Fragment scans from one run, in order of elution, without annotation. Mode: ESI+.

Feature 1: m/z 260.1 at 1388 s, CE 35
243.2 0.03;
242.1 0.34;
140.1 0.03;
99.0 0.05;
98.0 1.00

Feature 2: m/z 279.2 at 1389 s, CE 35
263.1 0.15;
262.1 1.00;
261.4 0.16;
234.8 0.18;
230.8 0.04;
181.1 0.07;
180.0 0.97;
164.0 0.04;
162.9 0.49;
144.9 0.21;
99.0 0.02;
98.0 0.03;
85.0 0.02

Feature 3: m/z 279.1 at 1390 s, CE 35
263.2 0.12;
262.2 1.00;
261.2 0.09;
234.9 0.13;
230.7 0.02;
181.1 0.06;
180.1 0.89;
163.0 0.38;
145.1 0.18;
127.1 0.02;
99.1 0.03;
98.1 0.05;
85.0 0.02

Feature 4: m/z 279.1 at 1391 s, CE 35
263.2 0.11;
262.1 0.95;
261.5 0.23;
234.8 0.17;
230.7 0.04;
181.1 0.07;
180.0 1.00;
164.0 0.04;
162.9 0.49;
144.9 0.20;
126.8 0.03;
99.1 0.03;
98.1 0.03;
85.0 0.03

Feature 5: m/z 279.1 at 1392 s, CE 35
263.2 0.11;
262.2 0.96;
261.5 0.21;
234.8 0.15;
230.7 0.04;
181.1 0.04;
180.0 1.00;
164.0 0.03;
162.9 0.47;
145.0 0.17;
98.1 0.04

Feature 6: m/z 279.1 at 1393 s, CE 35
263.2 0.10;
262.1 1.00;
261.3 0.12;
234.9 0.16;
230.6 0.03;
181.1 0.03;
180.0 1.00;
164.0 0.03;
162.9 0.48;
145.0 0.20;
127.1 0.03;
99.1 0.03;
98.1 0.04;
85.0 0.03

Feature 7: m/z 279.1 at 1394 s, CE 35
263.2 0.13;
262.1 1.00;
261.3 0.17;
235.0 0.12;
234.3 0.03;
230.7 0.02;
181.1 0.05;
180.0 0.83;
164.0 0.03;
162.8 0.38;
145.0 0.17;
127.1 0.03;
99.1 0.03;
98.0 0.04;
85.0 0.02

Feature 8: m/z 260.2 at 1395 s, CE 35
243.3 0.04;
242.2 0.37;
140.1 0.04;
99.1 0.05;
97.9 1.00

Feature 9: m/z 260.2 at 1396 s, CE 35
243.2 0.04;
242.2 0.34;
140.2 0.04;
99.0 0.05;
98.0 1.00

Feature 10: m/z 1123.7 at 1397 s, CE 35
1107.7 0.05;
1106.7 0.15;
1105.6 0.22;
1095.6 0.04;
1067.7 0.21;
1066.6 0.62;
1065.6 1.00;
1037.7 0.03;
995.5 0.03;
994.5 0.06;
864.5 0.02;
863.6 0.03

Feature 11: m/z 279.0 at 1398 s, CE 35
263.1 0.11;
262.1 1.00;
261.4 0.18;
234.8 0.18;
230.7 0.08;
181.0 0.06;
180.0 0.99;
164.0 0.02;
163.0 0.40;
162.3 0.04;
145.0 0.18;
127.1 0.03;
99.1 0.03;
98.1 0.04;
85.1 0.04

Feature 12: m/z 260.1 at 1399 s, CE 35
243.2 0.04;
242.1 0.35;
140.0 0.03;
99.1 0.05;
98.0 1.00

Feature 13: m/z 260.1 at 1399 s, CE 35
243.1 0.04;
242.2 0.35;
140.0 0.03;
99.1 0.06;
98.0 1.00

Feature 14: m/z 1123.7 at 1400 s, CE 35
1107.8 0.08;
1106.7 0.18;
1105.6 0.25;
1095.6 0.04;
1067.6 0.23;
1066.6 0.66;
1065.5 1.00;
1061.7 0.02;
1037.6 0.04;
996.7 0.03;
995.6 0.06;
994.6 0.10;
898.3 0.02;
864.4 0.03;
863.3 0.04

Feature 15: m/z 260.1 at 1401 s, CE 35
243.1 0.03;
242.1 0.33;
140.0 0.03;
99.0 0.05;
98.0 1.00

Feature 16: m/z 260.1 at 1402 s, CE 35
243.2 0.05;
242.2 0.27;
140.1 0.04;
99.0 0.04;
98.0 1.00

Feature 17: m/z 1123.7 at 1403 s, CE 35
1107.6 0.05;
1106.7 0.13;
1105.6 0.21;
1096.6 0.02;
1095.6 0.03;
1067.6 0.19;
1066.6 0.67;
1065.6 1.00;
1038.6 0.03;
1037.6 0.04;
995.6 0.04;
994.6 0.07;
863.4 0.03

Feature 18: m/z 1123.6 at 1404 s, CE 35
1107.7 0.04;
1106.7 0.15;
1105.6 0.22;
1096.7 0.02;
1095.6 0.03;
1067.7 0.17;
1066.6 0.57;
1065.7 1.00;
1038.7 0.02;
1037.6 0.04;
995.6 0.04;
994.6 0.07;
863.5 0.02

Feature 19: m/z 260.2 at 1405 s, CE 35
243.2 0.05;
242.1 0.34;
140.1 0.04;
99.1 0.06;
98.0 1.00

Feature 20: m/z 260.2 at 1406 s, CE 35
243.3 0.03;
242.1 0.37;
140.1 0.04;
99.0 0.05;
98.0 1.00

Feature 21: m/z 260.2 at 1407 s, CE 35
243.2 0.05;
242.1 0.36;
140.1 0.05;
99.1 0.05;
98.0 1.00

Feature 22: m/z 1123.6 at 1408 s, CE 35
1107.8 0.04;
1106.7 0.14;
1105.7 0.22;
1096.8 0.02;
1095.7 0.02;
1067.7 0.19;
1066.6 0.56;
1065.7 1.00;
1038.7 0.03;
1037.7 0.04;
995.5 0.04;
994.6 0.07;
863.4 0.02

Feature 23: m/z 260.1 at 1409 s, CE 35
243.1 0.05;
242.1 0.35;
140.1 0.03;
99.1 0.06;
98.0 1.00

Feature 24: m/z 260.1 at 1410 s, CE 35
243.2 0.05;
242.1 0.34;
140.1 0.04;
99.0 0.06;
97.9 1.00

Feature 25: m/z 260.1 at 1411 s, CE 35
243.2 0.04;
242.1 0.33;
140.2 0.05;
99.0 0.06;
98.0 1.00

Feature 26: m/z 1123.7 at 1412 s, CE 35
1107.8 0.06;
1106.7 0.15;
1105.7 0.22;
1095.7 0.03;
1067.7 0.20;
1066.7 0.59;
1065.6 1.00;
1038.6 0.02;
1037.7 0.03;
995.6 0.05;
994.6 0.07;
863.5 0.03

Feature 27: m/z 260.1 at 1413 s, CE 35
243.3 0.03;
242.1 0.34;
140.1 0.05;
99.1 0.05;
98.0 1.00

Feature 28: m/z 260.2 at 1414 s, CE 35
243.3 0.04;
242.1 0.33;
140.0 0.04;
99.0 0.06;
98.0 1.00

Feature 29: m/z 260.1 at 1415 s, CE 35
243.1 0.04;
242.2 0.34;
140.1 0.03;
99.1 0.05;
98.0 1.00

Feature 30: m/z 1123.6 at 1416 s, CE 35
1107.7 0.05;
1106.7 0.15;
1105.6 0.23;
1095.7 0.04;
1067.6 0.21;
1066.6 0.61;
1065.7 1.00;
1038.7 0.03;
1037.6 0.03;
995.6 0.03;
994.6 0.08;
863.5 0.03

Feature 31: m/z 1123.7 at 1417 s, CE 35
1107.6 0.06;
1106.6 0.15;
1105.7 0.23;
1096.6 0.02;
1095.5 0.03;
1067.6 0.20;
1066.6 0.65;
1065.6 1.00;
1038.6 0.02;
1037.6 0.03;
995.6 0.05;
994.6 0.07

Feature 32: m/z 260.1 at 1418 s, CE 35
243.3 0.05;
242.1 0.33;
140.0 0.04;
99.0 0.05;
98.0 1.00

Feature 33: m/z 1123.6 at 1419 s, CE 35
1107.8 0.06;
1106.7 0.15;
1105.7 0.24;
1096.7 0.02;
1095.6 0.03;
1067.7 0.17;
1066.6 0.58;
1065.6 1.00;
1038.7 0.02;
1037.7 0.04;
995.6 0.05;
994.6 0.08

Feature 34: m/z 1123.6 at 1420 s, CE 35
1107.8 0.05;
1106.7 0.15;
1105.7 0.24;
1096.7 0.02;
1095.6 0.04;
1067.6 0.18;
1066.7 0.64;
1065.6 1.00;
1037.7 0.03;
995.6 0.05;
994.6 0.07;
863.5 0.02

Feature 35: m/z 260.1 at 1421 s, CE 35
243.2 0.03;
242.1 0.33;
140.1 0.04;
99.1 0.05;
98.0 1.00

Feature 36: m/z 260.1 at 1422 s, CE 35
243.2 0.05;
242.1 0.33;
140.0 0.04;
99.1 0.04;
98.0 1.00

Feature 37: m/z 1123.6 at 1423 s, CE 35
1107.8 0.05;
1106.7 0.14;
1105.7 0.25;
1095.5 0.03;
1067.6 0.20;
1066.6 0.57;
1065.6 1.00;
1038.5 0.02;
1037.6 0.03;
995.6 0.05;
994.6 0.08;
863.5 0.02

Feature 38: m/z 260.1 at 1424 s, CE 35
243.1 0.05;
242.1 0.39;
140.1 0.04;
99.0 0.06;
98.0 1.00

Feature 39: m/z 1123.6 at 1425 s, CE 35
1107.7 0.05;
1106.7 0.16;
1105.7 0.23;
1095.6 0.04;
1067.6 0.16;
1066.6 0.64;
1065.6 1.00;
1038.6 0.03;
1037.7 0.03;
995.6 0.04;
994.6 0.06;
948.5 0.02;
863.4 0.02

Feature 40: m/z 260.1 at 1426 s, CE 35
243.2 0.04;
242.1 0.32;
140.1 0.03;
99.1 0.05;
98.0 1.00

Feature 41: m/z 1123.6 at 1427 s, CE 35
1107.8 0.05;
1106.7 0.16;
1105.7 0.25;
1096.7 0.02;
1095.7 0.03;
1067.7 0.20;
1066.7 0.63;
1065.6 1.00;
1038.6 0.03;
1037.6 0.03;
995.6 0.05;
994.6 0.06;
863.5 0.03

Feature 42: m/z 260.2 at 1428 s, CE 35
243.2 0.05;
242.1 0.33;
140.1 0.03;
99.1 0.06;
98.1 1.00

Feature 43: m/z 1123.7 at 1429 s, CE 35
1107.7 0.06;
1106.6 0.15;
1105.6 0.22;
1096.7 0.02;
1095.7 0.03;
1067.7 0.22;
1066.7 0.62;
1065.6 1.00;
1038.6 0.03;
1037.6 0.03;
995.6 0.07;
994.5 0.09;
898.5 0.03;
863.5 0.02

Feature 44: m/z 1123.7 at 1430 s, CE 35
1107.7 0.04;
1106.7 0.18;
1105.7 0.21;
1096.8 0.02;
1095.7 0.03;
1067.7 0.20;
1066.7 0.64;
1065.6 1.00;
1038.8 0.02;
1037.7 0.04;
995.6 0.04;
994.6 0.08

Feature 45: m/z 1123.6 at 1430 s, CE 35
1107.7 0.06;
1106.7 0.13;
1105.6 0.24;
1095.5 0.04;
1067.7 0.16;
1066.6 0.60;
1065.6 1.00;
1037.6 0.05;
995.5 0.05;
994.6 0.06;
863.5 0.02

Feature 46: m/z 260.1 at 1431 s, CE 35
243.3 0.04;
242.2 0.31;
140.0 0.03;
99.1 0.06;
98.0 1.00

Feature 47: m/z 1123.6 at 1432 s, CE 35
1107.7 0.05;
1106.6 0.13;
1105.6 0.24;
1096.7 0.03;
1095.7 0.03;
1067.6 0.18;
1066.6 0.57;
1065.6 1.00;
1038.6 0.03;
1037.6 0.03;
995.6 0.04;
994.6 0.07;
863.5 0.02

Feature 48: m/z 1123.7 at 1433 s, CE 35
1107.8 0.04;
1106.7 0.15;
1105.6 0.24;
1095.7 0.04;
1067.7 0.17;
1066.6 0.62;
1065.6 1.00;
1038.6 0.02;
1037.6 0.03;
995.6 0.04;
994.6 0.07

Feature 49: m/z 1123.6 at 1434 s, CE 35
1107.7 0.05;
1106.7 0.15;
1105.7 0.28;
1096.7 0.02;
1095.6 0.04;
1067.6 0.17;
1066.7 0.62;
1065.7 1.00;
1038.6 0.03;
1037.7 0.03;
995.6 0.04;
994.6 0.07

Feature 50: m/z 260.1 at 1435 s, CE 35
243.2 0.04;
242.1 0.33;
140.0 0.04;
99.0 0.05;
98.0 1.00

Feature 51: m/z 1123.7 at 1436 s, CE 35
1107.7 0.05;
1106.6 0.16;
1105.6 0.21;
1095.7 0.03;
1067.7 0.19;
1066.7 0.56;
1065.6 1.00;
1038.6 0.02;
1037.7 0.04;
995.6 0.04;
994.6 0.07;
863.7 0.03

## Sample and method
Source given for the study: Lotus japonicus
Instrument: LTQ-FT (Thermo Fisher Scientific)
Sample: tissue: flower; organism: Lotus japonicus; ecotype: B-129
Data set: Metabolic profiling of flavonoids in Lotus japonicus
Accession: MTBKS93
